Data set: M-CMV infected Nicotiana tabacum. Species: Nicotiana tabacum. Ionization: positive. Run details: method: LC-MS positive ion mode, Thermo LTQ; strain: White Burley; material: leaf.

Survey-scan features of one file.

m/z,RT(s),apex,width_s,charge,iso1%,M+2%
434.8,253,2.9e4,2,-,-,-
435.7,253,2.0e4,4,-,-,-
760.5,253,1.9e4,3,-,-,-
250.1,254,6.9e4,2,-,-,-
194.2,254,5.8e4,3,-,-,-
255.1,254,3.4e4,2,-,-,-
643.7,254,3.3e4,2,-,-,-
522.3,254,2.3e4,3,-,-,-
254.2,254,2.2e4,3,-,-,-
356.3,254,2.2e4,2,-,-,-
405.4,254,2.0e4,3,-,-,-
357.2,254,1.9e4,2,-,-,-
457.8,254,1.7e4,3,-,-,-
490.3,254,1.6e4,6,-,-,-
459.5,254,1.6e4,3,-,-,-
523.4,254,2.1e4,3,1,50,-
458.2,254,2.0e4,3,-,-,-
276.2,254,1.6e4,8,-,-,-
390.3,255,3.0e4,3,-,-,-
274.0,255,2.4e4,3,-,-,-
744.1,255,2.3e4,2,1,42,-
257.0,255,2.2e4,2,-,-,-
449.6,255,3.8e4,2,-,-,-
133.0,255,2.3e4,47,-,-,-
276.0,255,1.8e4,5,-,-,-
853.5,255,1.7e4,4,1,77,-
969.9,255,1.4e4,3,-,-,-
238.2,256,4.3e4,2,-,-,-
260.1,256,3.0e4,2,-,-,-
362.2,256,2.8e4,6,-,-,-
666.1,256,1.9e4,4,-,-,-
367.4,256,1.6e4,9,-,-,-
484.4,256,1.3e4,12,-,-,-
554.4,256,3.5e4,2,-,-,-
548.5,256,2.5e4,2,-,-,-
555.4,256,2.1e4,2,-,-,-
446.4,256,2.0e4,2,-,-,-
838.4,256,1.3e4,3,-,-,-
237.2,256,4.5e4,2,-,-,-
333.3,256,1.3e4,6,-,-,-
433.5,257,3.3e4,2,-,-,-
346.3,257,2.1e4,2,-,-,-
369.4,257,1.5e4,5,-,-,-
370.3,257,1.4e4,8,-,-,-
464.5,257,5.1e4,3,-,-,-
824.3,257,4.0e4,3,1,40,-
829.5,257,3.5e4,2,-,-,-
976.7,257,2.3e4,2,1,37,-
492.3,257,1.7e4,2,-,-,-
273.3,257,1.6e4,3,-,-,-
459.5,257,1.4e4,3,-,-,-
687.5,257,1.4e4,2,1,53,-
807.5,258,3.3e4,3,1,63,-
479.2,259,5.1e4,2,1,25,-
129.0,259,2.3e4,20,-,-,-
318.1,259,6.2e4,2,1,26,-
295.4,259,3.7e4,10,-,-,-
323.3,259,2.8e4,3,-,-,-
317.3,259,1.3e4,8,-,-,-
86.3,259,4.1e4,3,-,-,-
405.2,259,3.1e4,2,-,-,-
406.3,259,2.2e4,2,-,-,-
231.1,259,2.1e4,3,-,-,-
404.3,259,1.8e4,4,-,-,-
390.2,260,3.2e4,3,-,-,-
226.1,260,3.2e4,2,-,-,-
300.3,260,2.9e4,3,-,-,-
493.4,260,7.2e4,2,1,52,25
381.4,260,2.9e4,2,-,-,-
375.6,260,2.7e4,2,-,-,-
315.4,260,2.2e4,3,-,-,-
342.2,260,2.1e4,3,-,-,-
344.3,260,2.0e4,2,-,-,-
243.3,260,1.5e4,3,-,-,-
440.4,260,1.4e4,7,-,-,-
286.3,261,3.3e4,2,-,-,-
178.1,261,2.7e4,2,-,-,-
265.3,261,1.7e4,4,-,-,-
382.3,261,1.6e4,2,-,-,-
330.3,261,3.2e4,2,-,-,-
331.3,261,2.8e4,2,-,-,-
587.3,261,2.4e4,3,1,33,-
285.3,261,2.2e4,4,-,-,-
325.3,261,1.7e4,5,-,-,-
508.6,262,5.0e4,3,-,-,-
334.4,262,3.2e4,2,-,-,-
303.5,262,3.0e4,4,-,-,-
251.2,262,2.2e4,3,-,-,-
355.3,262,1.4e4,4,-,-,-
371.5,262,5.2e4,3,-,-,-
377.2,262,3.3e4,2,-,-,-
419.2,262,1.4e4,3,-,-,-
206.1,263,7.0e4,2,-,-,-
211.2,263,2.7e4,3,-,-,-
806.1,263,1.9e4,3,-,-,-
606.3,263,1.7e4,2,1,36,27
320.2,263,1.4e4,3,-,-,-
523.4,263,5.3e4,2,1,18,-
225.2,263,4.6e4,2,-,-,-
358.4,263,2.3e4,5,-,-,-
413.4,263,2.1e4,15,-,-,-
524.1,263,1.9e4,2,-,-,-
297.1,263,1.7e4,15,-,-,-
105.2,263,5.7e4,10,-,-,-
789.8,263,2.1e4,4,-,-,-
219.2,263,2.0e4,5,-,-,-
106.9,263,1.7e4,33,-,-,-
80.2,263,1.3e4,3,-,-,-
194.0,264,2.5e4,3,-,-,-
492.5,264,1.6e4,3,-,-,-
308.3,264,1.6e4,5,-,-,-
583.4,264,1.4e4,3,-,-,-
881.2,264,1.6e4,3,-,-,-
873.5,265,2.1e4,3,-,-,-
385.4,265,2.1e4,3,-,-,-
101.0,265,1.9e4,35,-,-,-
117.1,265,1.3e4,4,-,-,-
537.4,265,1.7e4,6,-,-,-
293.3,265,1.5e4,4,-,-,-
879.5,265,1.5e4,2,-,-,-
295.9,266,4.2e4,10,-,-,-
552.7,266,4.0e4,2,-,-,-
825.0,266,2.8e4,4,-,-,-
824.4,266,3.3e4,2,1,80,-
303.5,266,3.0e4,3,-,-,-
823.6,266,2.8e4,3,-,-,-
860.2,267,3.7e4,4,1,63,-
567.2,267,3.3e4,2,1,60,-
827.1,267,1.9e4,4,-,-,-
587.6,267,1.7e4,4,-,-,-
885.7,267,1.7e4,4,-,-,-
867.3,267,1.3e4,2,-,-,-
381.3,267,5.5e4,2,-,-,-
851.5,267,4.3e4,4,1,59,-
376.2,267,3.0e4,3,-,-,-
845.6,267,2.9e4,3,1,61,20
863.4,267,2.7e4,3,1,60,-
502.2,267,2.4e4,3,-,-,-
967.3,267,1.8e4,3,1,68,-
438.9,267,1.7e4,2,-,-,-
886.9,267,1.7e4,4,1,52,-
390.4,267,1.6e4,7,-,-,-
82.3,267,1.5e4,3,-,-,-
866.4,267,1.4e4,2,-,-,-
374.2,267,4.1e4,2,-,-,-
358.4,267,3.1e4,2,-,-,-
268.1,267,2.4e4,2,-,-,-
582.2,267,2.4e4,7,-,-,-
251.2,267,2.2e4,4,-,-,-
876.7,267,2.0e4,2,-,-,-
395.5,267,1.7e4,7,-,-,-
483.5,267,1.7e4,3,-,-,-
858.1,267,1.6e4,2,1,42,-
834.0,267,1.5e4,3,-,-,-
226.1,268,6.8e4,2,-,-,-
222.1,268,4.2e4,2,-,-,-
227.1,268,2.7e4,3,-,-,-
379.3,268,1.9e4,2,-,-,-
324.3,268,1.8e4,5,-,-,-
447.4,268,1.3e4,2,-,-,-
446.2,268,1.3e4,2,-,-,-
346.1,268,4.6e4,2,-,-,-
427.4,268,2.4e4,2,-,-,-
341.3,268,2.3e4,3,-,-,-
329.4,268,2.1e4,5,-,-,-
351.4,268,1.6e4,3,-,-,-
589.6,268,1.4e4,6,1,52,-
407.4,269,4.0e4,3,-,-,-
596.7,269,3.2e4,2,-,-,-
976.6,269,3.0e4,2,-,-,-
448.3,269,2.5e4,5,-,-,-
433.4,269,2.5e4,3,1,46,-
452.3,269,2.2e4,5,-,-,-
389.4,269,1.8e4,3,-,-,-
789.8,269,1.6e4,2,-,-,-
449.4,269,1.3e4,6,-,-,-
578.2,269,1.3e4,2,-,-,-
530.4,269,1.3e4,3,-,-,-
328.4,269,2.0e4,3,-,-,-
428.3,269,1.7e4,3,-,-,-
383.9,269,1.4e4,3,-,-,-
598.3,270,5.0e4,2,1,17,-
638.4,270,2.0e4,1,1,63,-
611.9,270,2.0e4,4,-,-,-
122.1,270,1.7e4,24,-,-,-
258.1,270,1.9e4,4,-,-,-
155.1,270,1.8e4,11,-,-,-
310.2,270,1.4e4,2,-,-,-
611.2,270,1.4e4,4,-,-,-
305.2,271,6.1e4,3,1,27,-
323.2,271,3.5e4,3,-,-,-
422.2,271,3.4e4,6,-,-,-
303.5,271,3.1e4,4,-,-,-
313.3,271,3.1e4,3,-,-,-
194.2,271,2.7e4,6,-,-,-
314.3,271,1.7e4,3,-,-,-
387.4,271,1.6e4,7,-,-,-
325.4,271,6.9e4,2,1,21,-
524.4,271,5.2e4,2,1,54,18
545.5,271,2.0e4,3,-,-,-
385.4,271,1.5e4,5,-,-,-
626.5,271,1.4e4,3,-,-,-
523.4,272,6.2e4,2,-,-,-
220.1,272,5.2e4,2,-,-,-
393.4,272,2.8e4,3,-,-,-
388.1,272,2.7e4,2,-,-,-
904.3,272,2.4e4,3,-,-,-
225.2,272,2.4e4,7,-,-,-
484.8,272,2.1e4,2,-,-,-
539.5,272,1.9e4,3,-,-,-
482.4,272,1.6e4,2,-,-,-
546.5,272,1.6e4,4,-,-,-
212.1,272,6.7e4,2,-,-,-
219.3,272,3.0e4,5,-,-,-
419.0,272,1.3e4,4,-,-,-
420.1,273,6.4e4,2,1,25,-
425.4,273,4.0e4,3,1,33,-
252.3,273,2.4e4,2,-,-,-
402.4,273,2.2e4,2,-,-,-
496.2,273,2.1e4,2,-,-,-
372.4,273,2.0e4,3,-,-,-
320.1,273,1.6e4,2,-,-,-
578.7,273,1.6e4,3,1,56,-
447.1,273,1.5e4,1,-,-,-
699.5,273,1.4e4,4,-,-,-
837.2,273,1.4e4,6,-,-,-
379.3,273,4.9e4,2,1,32,-
244.3,273,3.0e4,2,-,-,-
574.3,273,2.6e4,2,-,-,-
332.3,273,1.6e4,3,-,-,-
838.2,273,1.4e4,2,-,-,-
266.2,273,1.3e4,5,-,-,-
237.2,274,2.0e4,6,-,-,-
125.0,274,1.4e4,20,-,-,-
812.3,274,1.4e4,2,-,-,-
522.4,274,2.3e4,2,-,-,-
845.5,274,1.3e4,3,1,62,-
397.4,274,1.3e4,7,-,-,-
925.9,274,4.4e4,2,-,-,-
377.4,274,4.2e4,2,-,-,-
507.4,274,3.3e4,2,1,33,-
408.2,274,2.8e4,4,-,-,-
467.3,274,2.5e4,5,-,-,-
274.2,274,2.2e4,2,1,30,-
461.4,274,1.8e4,3,-,-,-
669.5,274,1.7e4,3,1,57,-
517.3,274,1.5e4,6,-,-,-
543.5,274,1.4e4,6,-,-,-
568.4,274,1.4e4,8,-,-,-
566.2,274,1.3e4,5,-,-,-
501.8,275,2.5e4,3,-,-,-
376.6,275,1.5e4,3,-,-,-
601.0,275,1.3e4,4,-,-,-
214.2,275,3.6e4,2,-,-,-
236.1,275,2.5e4,5,-,-,-
529.1,275,1.7e4,4,-,-,-
898.7,275,1.4e4,4,-,-,-
864.6,275,1.3e4,4,-,-,-
343.3,276,2.4e4,4,-,-,-
361.2,276,2.2e4,2,-,-,-
536.2,276,1.9e4,3,-,-,-
219.1,276,1.8e4,3,-,-,-
663.9,276,1.6e4,2,-,-,-
468.4,276,1.6e4,4,-,-,-
177.1,276,1.4e4,10,-,-,-
602.1,276,1.3e4,3,-,-,-
409.4,276,1.3e4,9,-,-,-
365.3,276,5.0e4,2,1,31,-
359.4,276,2.9e4,5,-,-,-
253.2,276,2.8e4,2,-,-,-
450.2,276,2.4e4,2,1,41,-
761.4,276,2.3e4,4,1,59,-
272.2,276,1.7e4,2,-,-,-
352.5,276,1.7e4,2,-,-,-
342.5,276,1.6e4,5,-,-,-
562.5,276,1.6e4,2,-,-,-
223.4,276,1.5e4,4,-,-,-
563.4,276,1.4e4,4,-,-,-
242.3,276,1.4e4,2,-,-,-
895.9,276,1.3e4,3,-,-,-
827.5,276,5.3e4,2,1,51,-
372.0,276,3.7e4,4,-,-,-
282.2,276,1.6e4,4,-,-,-
510.1,276,1.6e4,1,-,-,-
813.6,276,1.4e4,6,-,-,-
255.3,277,2.2e4,6,-,-,-
439.0,277,6.5e4,2,-,-,-
207.3,277,5.6e4,2,-,-,-
438.4,277,5.4e4,3,-,-,-
268.1,277,5.2e4,3,-,-,-
440.1,277,4.6e4,2,-,-,-
431.2,277,2.7e4,3,-,-,-
296.1,277,2.7e4,7,-,-,-
230.2,277,2.4e4,4,-,-,-
240.1,277,2.1e4,3,-,-,-
224.1,278,4.8e4,3,-,-,-
254.1,278,2.7e4,4,-,-,-
144.1,278,2.6e4,3,-,-,-
247.1,278,1.3e4,5,-,-,-
216.2,278,5.8e4,2,-,-,-
386.2,278,2.8e4,4,-,-,-
371.1,278,2.7e4,2,-,-,-
702.8,278,2.2e4,3,-,-,-
298.2,278,1.3e4,16,-,-,-
389.2,278,7.4e4,2,-,-,-
520.2,278,5.4e4,3,-,-,-
391.2,278,5.1e4,3,-,-,-
473.4,278,4.4e4,2,1,36,-
388.2,278,3.7e4,3,-,-,-
395.4,278,3.0e4,4,-,-,-
463.8,278,1.9e4,2,-,-,-
518.2,278,1.9e4,3,-,-,-
302.2,279,2.4e4,3,-,-,-
291.1,279,2.2e4,2,-,-,-
519.5,279,2.1e4,4,-,-,-
580.3,279,2.0e4,6,-,-,-
273.2,279,1.6e4,3,-,-,-
802.7,279,1.4e4,4,-,-,-
731.6,279,1.4e4,3,-,-,-
376.2,279,1.3e4,11,-,-,-
320.2,279,1.7e4,2,-,-,-
262.2,279,1.3e4,4,-,-,-
261.2,280,4.0e4,2,-,-,-
257.2,280,2.7e4,4,-,-,-
118.1,280,2.7e4,19,-,-,-
501.5,280,2.6e4,3,-,-,-
538.3,280,2.2e4,3,-,-,-
192.1,280,1.9e4,6,-,-,-
521.2,280,1.7e4,7,-,-,-
586.5,280,1.4e4,8,-,-,-
539.4,280,1.3e4,9,-,-,-
337.3,280,7.4e4,2,-,-,-
269.3,280,6.0e4,2,-,-,-
313.4,280,3.5e4,3,-,-,-
316.3,280,3.3e4,2,-,-,-
335.3,280,2.3e4,3,-,-,-
270.3,280,2.0e4,5,-,-,-
611.4,280,1.5e4,4,-,-,-
328.3,280,1.4e4,14,-,-,-
649.3,280,1.4e4,5,-,-,-
267.2,281,2.4e4,4,-,-,-
329.3,281,2.1e4,4,-,-,-
119.0,281,1.9e4,16,-,-,-
284.3,281,1.6e4,5,-,-,-
427.3,281,1.4e4,3,-,-,-
814.7,281,1.3e4,4,-,-,-
527.6,281,3.6e4,3,-,-,-
645.2,281,1.7e4,3,-,-,-
816.6,281,1.6e4,3,-,-,-
260.1,281,1.3e4,7,-,-,-
322.2,281,1.3e4,6,-,-,-
419.3,281,1.3e4,7,-,-,-
471.4,282,4.2e4,2,1,40,-
469.2,282,2.9e4,4,-,-,-
470.2,282,1.8e4,4,-,-,-
466.2,282,7.0e4,2,1,34,18
441.3,282,4.5e4,5,-,-,-
296.0,282,3.7e4,7,-,-,-
179.3,282,2.5e4,4,-,-,-
115.0,282,2.2e4,29,-,-,-
157.1,282,1.9e4,5,-,-,-
390.4,282,4.5e4,3,-,-,-
236.1,282,3.1e4,5,-,-,-
411.4,282,2.6e4,2,-,-,-
174.1,282,2.3e4,3,-,-,-
734.2,282,2.1e4,8,-,-,-
191.2,282,2.1e4,8,-,-,-
517.8,282,1.9e4,2,-,-,-
778.5,282,1.4e4,3,-,-,-
612.5,282,1.3e4,4,-,-,-
479.4,283,3.3e4,2,-,-,-
523.4,283,1.9e4,3,-,-,-
524.5,283,1.5e4,5,-,-,-
789.8,283,1.5e4,7,-,-,-
245.2,283,2.3e4,3,-,-,-
510.4,283,1.4e4,9,-,-,-
339.4,284,5.1e4,2,1,33,-
239.2,284,3.8e4,2,-,-,-
344.2,284,3.0e4,5,-,-,-
338.3,284,2.5e4,2,-,-,-
545.5,284,2.4e4,6,-,-,-
540.2,284,2.0e4,6,-,-,-
588.3,284,1.8e4,8,-,-,-
366.4,284,1.4e4,9,-,-,-
501.5,285,3.9e4,3,-,-,-
317.3,285,2.3e4,3,-,-,-
575.0,285,1.7e4,6,-,-,-
587.3,285,1.5e4,3,-,-,-
500.7,285,1.4e4,2,-,-,-
875.6,285,1.6e4,3,-,-,-
498.6,285,1.5e4,4,-,-,-
863.2,285,1.4e4,6,-,-,-
230.2,286,3.8e4,3,-,-,-
92.1,286,1.9e4,5,-,-,-
258.2,286,1.9e4,4,-,-,-
880.5,286,1.7e4,5,-,-,-
817.3,286,1.6e4,3,-,-,-
835.6,286,1.4e4,3,-,-,-
213.1,286,5.5e4,2,-,-,-
252.3,286,4.1e4,2,-,-,-
